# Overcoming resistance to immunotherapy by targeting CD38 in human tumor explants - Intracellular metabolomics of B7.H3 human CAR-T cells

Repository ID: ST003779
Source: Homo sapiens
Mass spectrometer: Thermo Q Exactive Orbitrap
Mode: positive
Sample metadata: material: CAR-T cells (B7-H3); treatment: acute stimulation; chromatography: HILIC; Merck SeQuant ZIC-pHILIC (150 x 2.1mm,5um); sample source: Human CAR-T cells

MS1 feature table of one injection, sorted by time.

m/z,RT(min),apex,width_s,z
188.093,1.89,1.6e6,5,-
223.119,1.89,1.5e6,3,-
216.125,1.89,1.5e6,5,-
222.135,1.89,1.5e6,3,-
129.102,1.89,1.5e6,3,-
204.125,1.89,1.5e6,5,-
487.281,1.89,1.5e6,7,1
192.125,1.89,1.5e6,6,-
124.051,1.89,1.5e6,5,-
158.093,1.89,1.5e6,3,-
178.098,1.89,1.5e6,5,-
116.082,1.89,1.5e6,3,-
219.099,1.89,1.4e6,6,-
134.071,1.89,1.4e6,5,-
259.130,1.89,1.4e6,3,-
219.124,1.89,1.4e6,6,-
180.113,1.89,1.4e6,6,-
189.114,1.89,1.4e6,5,-
109.076,1.89,1.3e6,5,-
142.061,1.89,1.3e6,5,-
448.329,1.89,1.3e6,7,-
102.066,1.89,1.2e6,3,-
250.130,1.89,1.2e6,3,-
246.135,1.89,1.2e6,3,-
156.113,1.89,1.2e6,3,-
144.077,1.89,1.2e6,6,-
99.055,1.89,1.2e6,9,-
245.115,1.89,1.1e6,6,-
141.066,1.89,1.1e6,5,-
238.130,1.89,1.1e6,5,-
187.098,1.89,1.1e6,5,-
150.066,1.89,1.1e6,5,1
87.092,1.89,1.1e6,12,-
143.082,1.89,1.1e6,6,-
129.066,1.89,1.0e6,5,-
244.119,1.89,1.0e6,7,-
214.109,1.89,9.9e5,6,-
199.119,1.89,9.9e5,6,-
135.067,1.89,9.8e5,5,-
123.055,1.89,9.8e5,5,-
229.120,1.89,9.7e5,6,-
108.056,1.89,9.6e5,5,-
192.088,1.89,9.6e5,3,-
89.071,1.89,9.3e5,6,-
182.104,1.89,8.8e5,6,-
146.093,1.89,8.6e5,3,-
230.104,1.89,8.4e5,6,-
263.126,1.89,7.9e5,9,-
87.055,1.89,7.5e5,10,-
261.110,1.89,6.8e5,6,-
99.092,1.89,6.4e5,12,-
257.151,1.89,6.0e5,6,-
84.056,1.89,5.8e5,9,-
271.130,1.89,5.5e5,7,-
230.140,1.89,5.3e5,6,-
172.072,1.89,5.3e5,16,-
117.102,1.89,3.8e5,23,-
235.155,1.89,3.2e5,6,-
192.139,1.91,9.1e5,12,-
239.128,1.91,8.1e5,10,-
309.227,1.91,6.2e5,10,-
191.164,1.91,6.0e5,8,-
480.345,1.91,3.8e5,19,-
224.056,1.91,3.7e5,13,-
269.139,1.91,3.4e5,12,-
390.072,1.93,1.5e6,8,-
369.352,1.93,9.6e5,22,1
296.132,1.93,9.6e5,13,1
301.130,1.93,6.4e5,13,-
362.135,1.93,5.0e5,8,-
369.080,1.93,3.5e5,9,-
255.159,1.93,3.3e5,9,-
267.171,1.93,2.9e5,10,-
496.341,1.95,2.5e6,19,1
163.133,1.95,7.5e5,10,-
402.270,1.95,4.3e5,9,-
490.323,1.95,3.7e5,10,-
233.079,1.97,1.4e6,7,-
249.160,1.97,8.5e5,10,-
482.361,1.97,7.6e5,16,1
403.125,1.97,6.7e5,13,-
202.119,1.97,5.4e5,21,-
446.297,1.97,4.5e5,10,-
188.128,1.97,3.4e5,9,-
564.360,1.97,3.4e5,9,-
251.185,1.98,2.3e6,8,1
211.097,1.98,2.2e6,9,-
361.151,1.98,7.5e5,32,-
239.176,1.98,7.1e5,16,-
216.196,1.98,5.2e5,17,-
159.113,1.98,4.7e5,8,-
508.377,1.98,3.6e5,17,-
272.259,1.98,3.2e5,13,-
290.269,1.98,3.2e5,22,-
358.244,1.98,3.2e5,9,-
229.199,1.98,3.1e5,23,-
352.133,2.00,2.8e6,8,1
210.149,2.00,1.7e6,10,-
691.187,2.00,1.1e6,6,1
314.161,2.00,1.0e6,28,-
189.070,2.00,8.8e5,8,-
256.127,2.00,4.5e5,7,-
505.212,2.00,4.4e5,5,-
366.148,2.00,4.3e5,7,-
308.197,2.00,4.0e5,7,-
220.133,2.00,3.7e5,10,-
379.070,2.00,3.5e5,7,-
142.032,2.00,3.5e5,6,-
274.201,2.00,3.0e5,9,-
259.119,2.02,1.8e6,12,1
307.111,2.02,1.4e6,8,-
302.114,2.02,1.1e6,10,-
119.082,2.02,1.0e6,7,-
476.307,2.02,7.8e5,9,-
280.129,2.02,7.0e5,23,-
209.092,2.02,5.2e5,45,-
520.334,2.02,4.7e5,10,-
91.054,2.02,4.0e5,9,-
171.149,2.02,4.0e5,13,-
398.115,2.02,3.8e5,7,-
331.140,2.04,2.1e6,14,-
334.140,2.04,1.3e6,9,-
360.061,2.04,6.2e5,9,-
237.170,2.04,5.1e5,8,-
370.151,2.04,2.9e5,8,-
313.130,2.06,2.1e6,12,1
432.281,2.06,1.3e6,10,-
128.118,2.06,1.2e6,6,-
234.088,2.06,7.4e5,19,-
269.186,2.06,5.0e5,12,-
183.102,2.06,4.7e5,7,-
149.117,2.06,3.1e5,5,-
388.255,2.08,1.5e6,9,1
266.173,2.08,6.8e5,6,-
240.232,2.08,6.2e5,13,-
193.061,2.10,2.5e6,8,-
198.186,2.10,6.3e5,9,-
223.108,2.10,5.1e5,14,-
170.118,2.12,2.5e6,10,-
193.144,2.12,1.5e6,7,-
242.284,2.12,1.2e6,19,-
353.146,2.12,8.1e5,8,-
196.061,2.12,4.9e5,8,-
317.161,2.12,3.5e5,10,-
102.092,2.12,3.2e5,102,-
326.135,2.14,2.3e6,14,-
344.228,2.14,2.2e6,7,-
135.102,2.14,1.9e6,6,-
218.093,2.14,1.9e6,10,-
312.146,2.14,1.3e6,14,-
329.172,2.14,7.3e5,10,-
229.109,2.14,6.7e5,22,-
315.264,2.14,4.9e5,6,-
327.202,2.14,4.6e5,6,-
287.088,2.14,4.2e5,36,-
152.107,2.14,3.9e5,25,-
251.176,2.16,1.9e6,8,1
154.098,2.16,1.8e6,6,-
193.109,2.16,1.4e6,5,-
303.145,2.16,1.3e6,10,1
170.093,2.16,1.2e6,5,-
156.139,2.16,1.2e6,9,-
212.165,2.16,1.1e6,7,-
155.093,2.16,1.1e6,5,-
181.109,2.16,1.0e6,7,-
220.120,2.16,1.0e6,6,-
145.097,2.16,9.9e5,6,-
217.109,2.16,9.1e5,8,-
217.120,2.16,8.4e5,3,-
246.243,2.16,8.3e5,16,-
117.066,2.16,8.3e5,7,-
100.063,2.16,7.9e5,6,-
218.103,2.16,7.4e5,8,-
102.066,2.16,7.2e5,8,-
275.150,2.16,7.2e5,8,-
315.145,2.16,6.0e5,23,-
163.087,2.16,5.4e5,10,-
174.076,2.16,4.8e5,6,-
167.118,2.16,4.7e5,22,-
161.092,2.16,4.4e5,7,-
321.120,2.16,3.7e5,12,-
327.157,2.16,3.5e5,7,-
165.103,2.16,3.4e5,5,-
160.087,2.16,3.0e5,6,-
212.101,2.18,3.1e6,7,-
405.141,2.18,3.0e6,8,1
300.202,2.18,2.4e6,6,-
283.175,2.18,1.9e6,6,-
181.061,2.18,1.2e6,17,-
421.136,2.18,9.5e5,9,-
155.118,2.18,8.6e5,8,-
130.087,2.18,8.0e5,7,-
273.135,2.18,7.8e5,20,-
307.188,2.18,7.6e5,7,-
165.077,2.18,7.3e5,7,-
194.081,2.18,6.4e5,9,-
230.175,2.18,5.3e5,6,-
255.106,2.18,5.2e5,8,-
221.092,2.18,4.6e5,19,-
253.082,2.18,3.7e5,12,-
